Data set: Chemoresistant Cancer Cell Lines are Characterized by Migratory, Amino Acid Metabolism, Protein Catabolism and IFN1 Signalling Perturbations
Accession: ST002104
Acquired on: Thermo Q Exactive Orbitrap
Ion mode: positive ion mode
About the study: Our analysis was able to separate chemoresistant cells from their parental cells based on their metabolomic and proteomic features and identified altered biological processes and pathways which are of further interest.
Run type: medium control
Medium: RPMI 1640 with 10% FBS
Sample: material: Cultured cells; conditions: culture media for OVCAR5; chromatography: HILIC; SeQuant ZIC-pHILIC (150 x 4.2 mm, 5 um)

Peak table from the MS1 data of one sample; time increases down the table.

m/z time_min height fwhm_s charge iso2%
242.8804 8.23 1.7e6 24 - -
144.9376 8.23 1.7e6 45 - -
146.9353 8.23 8.0e5 20 - -
356.2794 8.23 7.4e5 30 - -
224.9141 8.23 7.2e5 25 - -
326.8286 8.23 5.6e5 8 - -
503.7138 8.24 4.7e5 10 - -
146.9896 8.26 2.9e6 29 - -
209.1649 8.26 6.1e5 14 - -
220.1695 8.26 4.9e5 8 - -
145.0041 8.27 3.0e6 5 - -
215.0354 8.27 2.7e6 39 - -
330.1234 8.27 2.2e6 35 - -
145.0267 8.27 1.7e6 28 - -
210.8988 8.27 1.7e6 27 - -
147.0014 8.27 1.4e6 12 - -
116.0707 8.27 9.6e5 30 - -
147.0264 8.27 9.0e5 63 - -
276.1443 8.27 7.7e5 5 - -
130.0496 8.27 5.9e5 15 - -
489.1779 8.27 5.2e5 11 - -
147.0845 8.27 5.2e5 6 - -
145.0300 8.29 1.4e6 15 - -
698.5432 8.29 6.4e5 11 - -
202.0709 8.30 9.6e5 14 - -
123.9549 8.30 7.1e5 60 - -
316.2847 8.30 5.5e5 8 - -
305.9663 8.32 5.1e5 8 - -
467.1963 8.33 2.8e6 20 - -
125.9533 8.33 4.8e5 7 - -
440.1486 8.35 3.3e6 18 - -
154.0501 8.35 1.9e6 13 - -
205.0646 8.35 1.0e6 15 - -
131.9616 8.35 1.0e6 16 - -
333.8110 8.35 7.4e5 9 - -
173.1282 8.35 6.5e5 5 - -
186.1124 8.36 3.0e6 13 - -
145.0011 8.36 2.8e6 8 - -
244.0976 8.36 2.0e6 9 - -
237.1080 8.36 1.5e6 10 - -
184.0605 8.36 1.5e6 9 - -
235.0802 8.36 9.1e5 40 - -
453.1878 8.36 8.7e5 13 - -
242.7921 8.36 8.5e5 42 - -
351.2505 8.36 7.6e5 11 - -
293.1130 8.36 5.2e5 5 - -
144.9665 8.38 2.4e6 18 - -
146.9924 8.38 2.3e6 137 - -
146.9643 8.38 1.1e6 10 - -
114.0550 8.38 9.1e5 24 - -
468.1990 8.38 8.1e5 17 - -
472.3772 8.38 8.1e5 37 - -
90.0914 8.38 7.3e5 25 - -
441.1517 8.39 8.4e5 13 - -
462.1301 8.39 7.6e5 8 - -
151.0967 8.39 5.6e5 16 - -
150.1124 8.41 1.9e6 21 - -
276.1441 8.41 5.9e5 10 - -
222.0870 8.42 1.1e6 18 - -
397.0805 8.42 6.8e5 11 - -
198.0781 8.42 5.5e5 5 - -
165.0581 8.44 7.4e5 17 - -
331.2541 8.44 6.7e5 22 - -
227.1873 8.44 6.6e5 13 - -
88.0756 8.44 6.1e5 34 - -
232.1906 8.44 5.1e5 15 - -
194.8939 8.44 5.1e5 16 - -
197.1285 8.45 3.2e6 16 - -
137.0459 8.47 1.6e6 11 - -
433.2033 8.47 1.6e6 15 - -
295.1582 8.47 9.8e5 25 - -
305.1239 8.47 7.6e5 13 - -
139.0502 8.47 6.4e5 6 - -
212.1343 8.47 5.4e5 8 - -
391.0723 8.49 2.1e6 30 - -
146.9607 8.49 1.8e6 8 - -
146.9962 8.49 1.2e6 10 - -
90.0549 8.49 8.1e5 9 - -
146.9331 8.49 7.6e5 49 - -
594.2092 8.50 1.9e6 9 - -
383.2172 8.50 1.4e6 51 - -
246.1138 8.50 8.2e5 12 - -
196.0639 8.52 2.1e6 16 - -
229.2717 8.52 1.1e6 23 - -
324.8656 8.52 8.3e5 13 - -
98.0238 8.52 6.7e5 11 - -
103.9505 8.52 6.3e5 27 - -
202.1073 8.53 2.1e6 17 - -
596.2075 8.53 1.5e6 12 - -
441.2264 8.53 1.3e6 12 - -
311.1224 8.53 1.2e6 15 - -
370.0408 8.53 8.0e5 12 - -
257.1132 8.55 1.7e6 15 - -
246.0986 8.55 1.4e6 16 - -
134.0270 8.55 9.7e5 12 - -
140.0377 8.55 9.0e5 12 - -
392.0755 8.55 5.8e5 8 - -
572.2271 8.56 3.1e6 11 1 -
132.0655 8.56 2.0e6 23 - -
443.2235 8.56 1.6e6 11 - -
224.1114 8.58 3.4e6 14 - -
144.9582 8.58 2.6e6 13 - -
353.0309 8.58 1.8e6 5 - -
300.2044 8.58 1.7e6 11 - -
146.9999 8.58 1.4e6 4 - -
788.6138 8.58 8.1e5 19 - -
322.8672 8.58 7.1e5 12 - -
1079.3148 8.58 6.2e5 10 - -
598.2071 8.59 1.8e6 13 - -
91.0515 8.59 1.5e6 15 - -
114.0373 8.59 1.3e6 15 - -
353.2910 8.59 9.5e5 7 - -
174.0583 8.59 8.9e5 21 - -
466.2046 8.59 8.4e5 10 - -
198.0971 8.59 8.2e5 5 - -
1057.3344 8.59 7.6e5 7 - -
353.0808 8.61 2.6e6 14 - -
92.0582 8.61 8.9e5 15 - -
231.1338 8.61 7.8e5 21 - -
326.8633 8.61 7.3e5 6 - -
227.0848 8.62 1.4e6 15 - -
550.1973 8.62 9.7e5 10 - -
767.1426 8.62 9.6e5 15 - -
743.1803 8.62 9.2e5 18 - -
926.3295 8.62 9.2e5 6 - -
336.1797 8.62 6.6e5 8 - -
217.0639 8.62 5.2e5 11 - -
91.0547 8.64 3.4e6 18 - -
415.0384 8.64 2.1e6 20 - -
239.1408 8.64 1.2e6 18 - -
729.2079 8.65 1.9e6 15 - -
88.2781 8.65 1.5e6 14 - -
138.0662 8.65 1.4e6 12 - -
417.0363 8.65 1.2e6 19 - -
599.2049 8.65 9.2e5 10 - -
371.0408 8.65 8.4e5 18 - -
353.0575 8.67 1.6e6 12 - -
398.1740 8.67 1.5e6 20 - -
456.1805 8.67 1.2e6 23 - -
478.9006 8.67 8.8e5 19 - -
709.2257 8.67 6.9e5 7 - -
768.1397 8.67 5.8e5 6 - -
389.9677 8.68 1.6e6 15 - -
222.0793 8.68 8.6e5 15 - -
523.2225 8.70 1.8e6 21 - -
128.0528 8.70 8.2e5 12 - -
391.9669 8.71 1.8e6 12 - -
180.0767 8.71 1.2e6 14 - -
158.1175 8.71 1.1e6 14 - -
409.1755 8.71 7.9e5 5 - -
217.1071 8.71 5.8e5 7 - -
227.1024 8.71 5.4e5 11 - -
258.1082 8.73 2.0e6 15 - -
146.9575 8.73 1.7e6 7 - -
480.8995 8.73 1.1e6 24 - -
212.0562 8.73 1.1e6 7 - -
260.0088 8.73 1.0e6 20 - -
112.0506 8.73 9.3e5 15 - -
482.8971 8.74 6.1e5 7 - -
167.0916 8.74 4.9e5 5 - -
376.1009 8.76 2.2e6 31 - -
229.1812 8.76 8.1e5 34 - -
591.6449 8.76 7.9e5 4 - -
331.1088 8.76 7.6e5 8 - -
593.6420 8.76 6.3e5 24 - -
212.1354 8.76 5.8e5 8 - -
212.0741 8.77 1.2e6 34 - -
221.0919 8.77 8.3e5 15 - -
231.1339 8.77 4.9e5 13 - -
303.0337 8.79 1.9e6 12 - -
214.0999 8.79 1.7e6 35 - -
146.9682 8.79 1.5e6 25 - -
146.9960 8.79 1.2e6 29 - -
370.7525 8.79 8.2e5 8 - -
172.1163 8.79 8.2e5 35 - -
215.0940 8.79 8.1e5 23 - -
212.1222 8.79 6.5e5 7 - -
302.0394 8.79 6.4e5 10 - -
395.2030 8.79 6.4e5 12 - -
288.1076 8.79 4.7e5 4 - -
126.0662 8.80 1.9e6 13 - -
242.1134 8.80 1.7e6 13 - -
119.0896 8.80 9.0e5 10 - -
340.7386 8.80 7.2e5 6 - -
215.1029 8.80 7.2e5 17 - -
586.1864 8.82 1.5e6 12 - -
239.1024 8.85 1.7e6 17 - -
176.0917 8.85 1.0e6 14 - -
149.0231 8.85 9.6e5 118 - -
159.0762 8.85 7.6e5 9 - -
397.0805 8.85 7.0e5 17 - -
146.9853 8.86 3.2e6 13 - -
255.0974 8.86 1.7e6 15 - -
144.9342 8.86 1.7e6 35 - -
462.3496 8.86 1.3e6 31 - -
146.9326 8.86 7.1e5 22 - -
271.0921 8.86 6.3e5 11 - -
146.9996 8.88 1.2e6 5 - -
212.1161 8.88 1.1e6 24 - -
250.1396 8.88 1.0e6 13 - -
139.0502 8.88 9.4e5 28 - -
242.7922 8.88 5.8e5 15 - -
173.0807 8.89 5.8e5 10 - -
227.0638 8.91 3.1e6 10 - -
423.1832 8.91 5.8e5 16 - -
358.8154 8.92 8.4e5 10 - -
217.0329 8.92 7.9e5 23 - -
445.7499 8.92 7.0e5 15 - -
116.0707 8.92 6.0e5 15 - -
412.7821 8.94 1.0e6 19 - -
267.8848 8.94 9.9e5 22 - -
144.9562 8.94 9.0e5 9 - -
279.1589 8.94 6.4e5 12 - -
328.0792 8.94 6.3e5 12 - -
354.8194 8.95 1.2e6 17 - -
210.0760 8.95 8.0e5 14 - -
196.0605 8.95 7.4e5 7 - -
443.7523 8.95 5.7e5 9 - -
215.0935 8.95 5.1e5 7 - -
312.1057 8.97 2.8e6 13 1 -
128.0707 8.97 2.0e6 29 - -
144.9662 8.97 1.9e6 15 - -
215.0353 8.97 1.8e6 26 - -
200.0919 8.97 1.7e6 37 - -
194.8941 8.97 4.7e5 10 - -
145.0296 8.98 1.5e6 30 - -
350.1208 8.98 1.3e6 15 - -
123.9644 9.00 2.7e6 71 - -
86.0601 9.00 2.5e6 14 - -
162.9845 9.00 2.0e6 55 - -
356.8176 9.00 1.3e6 18 - -
356.2790 9.00 6.4e5 35 - -
237.0869 9.02 2.3e6 17 - -
104.0707 9.02 1.8e6 37 - -
132.9647 9.02 1.4e6 67 - -
351.2504 9.02 1.2e6 13 - -
136.0618 9.02 1.0e6 11 - -
112.0618 9.02 9.4e5 13 - -
100.1121 9.02 6.8e5 30 - -
142.0859 9.02 5.4e5 20 - -
144.9976 9.03 2.7e6 27 - -
131.9617 9.03 1.2e6 62 - -
265.8866 9.03 1.1e6 18 - -
166.9801 9.03 1.0e6 11 - -
224.9143 9.03 8.7e5 10 - -
153.8594 9.03 8.1e5 38 - -
172.0796 9.03 7.1e5 18 - -
315.1580 9.03 6.8e5 13 - -
226.9124 9.03 6.5e5 11 - -
145.0117 9.03 6.1e5 11 - -
616.4271 9.03 5.1e5 7 - -
192.0518 9.05 9.5e5 23 - -
422.7444 9.05 6.3e5 8 - -
289.1181 9.05 5.1e5 5 - -
164.9814 9.06 1.3e6 42 - -
128.9534 9.06 7.4e5 24 - -
103.9501 9.06 5.5e5 11 - -
106.9570 9.06 4.7e5 17 - -
241.1545 9.08 1.8e6 15 - -
144.9376 9.08 1.6e6 65 - -
212.8970 9.08 1.3e6 28 - -
246.8762 9.08 1.1e6 18 - -
333.8113 9.08 6.5e5 19 - -
421.0545 9.08 5.6e5 15 - -
244.8783 9.09 2.0e6 15 - -
146.1177 9.09 1.2e6 19 - -
332.1219 9.09 9.4e5 11 - -
242.8804 9.11 1.4e6 15 - -
217.1180 9.11 1.1e6 33 - -
289.0970 9.11 6.4e5 16 - -
369.1111 9.12 3.1e6 20 - -
145.0266 9.12 1.8e6 55 - -
244.0137 9.12 1.1e6 20 - -
472.3763 9.12 8.6e5 32 - -
221.0346 9.12 8.1e5 16 - -
214.0338 9.12 5.5e5 10 - -
150.1125 9.14 2.6e6 14 - -
147.9775 9.14 2.5e6 61 - -
191.0776 9.14 2.0e6 12 - -
316.1366 9.14 2.0e6 30 - -
213.0592 9.14 1.8e6 10 - -
139.0423 9.14 1.6e6 10 - -
330.1235 9.14 1.5e6 26 - -
325.1215 9.14 1.3e6 21 - -
190.1075 9.14 1.3e6 7 - -
212.0548 9.14 6.0e5 9 - -
213.1231 9.14 5.1e5 31 - -
218.1023 9.15 1.9e6 15 - -
90.0914 9.15 8.9e5 37 - -
147.0277 9.15 7.4e5 41 - -
249.1848 9.15 6.0e5 6 - -
146.9999 9.17 2.3e6 17 - -
146.9644 9.17 1.4e6 10 - -
395.2145 9.17 9.0e5 12 - -
274.0248 9.17 8.3e5 19 - -
230.1584 9.17 5.7e5 6 - -
147.0028 9.18 1.6e6 6 - -
445.1648 9.18 1.1e6 18 - -
146.9631 9.20 1.3e6 35 - -
121.9580 9.20 1.3e6 50 - -
144.9564 9.20 1.1e6 5 - -
146.9348 9.20 8.2e5 35 - -
123.9549 9.21 9.4e5 50 - -
355.2226 9.21 8.0e5 8 - -
202.1073 9.21 5.9e5 23 - -
166.0725 9.23 2.6e6 11 - -
295.1579 9.24 1.8e6 33 - -
114.0494 9.24 1.5e6 10 - -
326.1568 9.24 1.3e6 15 - -
418.2904 9.24 8.6e5 10 - -
114.0333 9.26 3.1e6 15 - -
218.0182 9.26 2.2e6 14 - -
114.0912 9.26 1.2e6 16 - -
487.8090 9.27 1.8e6 10 - -
388.9427 9.27 1.1e6 15 - -
324.8656 9.27 9.6e5 19 - -
309.9434 9.29 1.9e6 14 - -
249.1069 9.29 1.4e6 7 - -
407.2130 9.29 1.0e6 10 - -
322.8671 9.29 9.6e5 20 - -
168.0767 9.29 9.1e5 40 - -
486.2922 9.30 3.4e6 10 1 -
340.2370 9.30 3.3e6 10 - -
349.2643 9.30 2.8e6 38 2 -
152.0220 9.30 9.4e5 5 - -
347.1360 9.30 7.4e5 10 - -
103.9505 9.30 7.1e5 25 - -
92.0583 9.30 6.6e5 21 - -
485.8103 9.32 2.6e6 9 - -
177.9860 9.32 2.0e6 12 - -
86.0713 9.32 1.6e6 11 - -
483.8125 9.32 1.2e6 12 - -
402.1053 9.32 8.0e5 5 - -
233.8906 9.32 6.8e5 8 - -
114.0358 9.33 3.2e6 11 - -
339.1411 9.33 2.3e6 10 - -
166.9803 9.33 7.7e5 13 - -
374.7497 9.33 6.1e5 8 - -
158.1175 9.35 1.5e6 18 - -
300.2039 9.35 1.2e6 7 - -
322.8276 9.35 1.0e6 12 - -
151.8615 9.35 9.2e5 54 - -
141.1136 9.36 3.0e6 68 - -
130.9665 9.36 2.7e6 171 - -
701.4926 9.36 1.1e6 15 - -
172.1164 9.36 8.1e5 16 - -
386.9445 9.38 6.2e5 5 - -
144.9633 9.39 2.1e6 7 - -
289.1183 9.39 1.7e6 15 - -
217.1180 9.42 5.2e5 11 - -
445.1648 9.44 1.2e6 15 - -
170.0922 9.44 9.5e5 15 - -
226.0824 9.45 2.2e6 14 - -
235.0805 9.45 1.2e6 17 - -
600.4050 9.45 8.3e5 15 - -
146.1653 9.45 6.6e5 7 - -
316.9104 9.45 6.4e5 5 - -
237.0869 9.47 2.1e6 11 - -
145.0296 9.47 1.5e6 35 - -
227.6772 9.47 1.4e6 5 - -
298.1145 9.47 1.1e6 17 - -
128.0708 9.47 9.1e5 16 - -
119.0897 9.47 7.6e5 12 - -
250.0510 9.48 2.6e6 32 - -
472.3759 9.48 8.5e5 8 - -
242.8806 9.48 8.4e5 8 - -
88.0757 9.48 7.4e5 16 - -
146.0815 9.48 6.4e5 8 - -
341.7638 9.50 2.1e6 57 - -
212.0544 9.50 1.4e6 8 - -
144.1021 9.50 1.1e6 24 - -
212.1290 9.50 9.7e5 9 - -
500.7132 9.50 8.3e5 14 - -
217.0324 9.50 8.0e5 6 - -
244.8785 9.52 1.1e6 7 - -
236.0728 9.52 7.2e5 15 - -
215.0353 9.53 1.2e6 22 - -
210.0501 9.53 1.1e6 27 - -
191.0742 9.53 9.8e5 15 - -
242.7920 9.53 6.3e5 7 - -
300.2042 9.55 8.4e5 13 - -
478.1463 9.56 2.9e6 14 - -
162.0759 9.56 1.1e6 17 - -
261.1445 9.56 6.0e5 6 - -
276.1442 9.58 1.3e6 15 - -
239.1055 9.58 5.7e5 5 - -
334.0932 9.58 5.7e5 5 - -
317.1107 9.58 5.6e5 13 - -
355.1499 9.59 2.2e6 11 - -
212.0740 9.59 1.5e6 8 - -
212.1162 9.59 1.1e6 11 - -
267.0590 9.59 9.5e5 11 - -
538.3123 9.59 9.3e5 15 - -
91.0541 9.61 1.6e6 6 - -
276.7278 9.61 1.4e6 83 - -
392.2542 9.61 1.2e6 7 - -
245.0769 9.61 8.6e5 8 - -
146.9331 9.61 7.5e5 52 - -
104.9590 9.61 6.5e5 40 - -
271.0328 9.64 2.2e6 18 - -
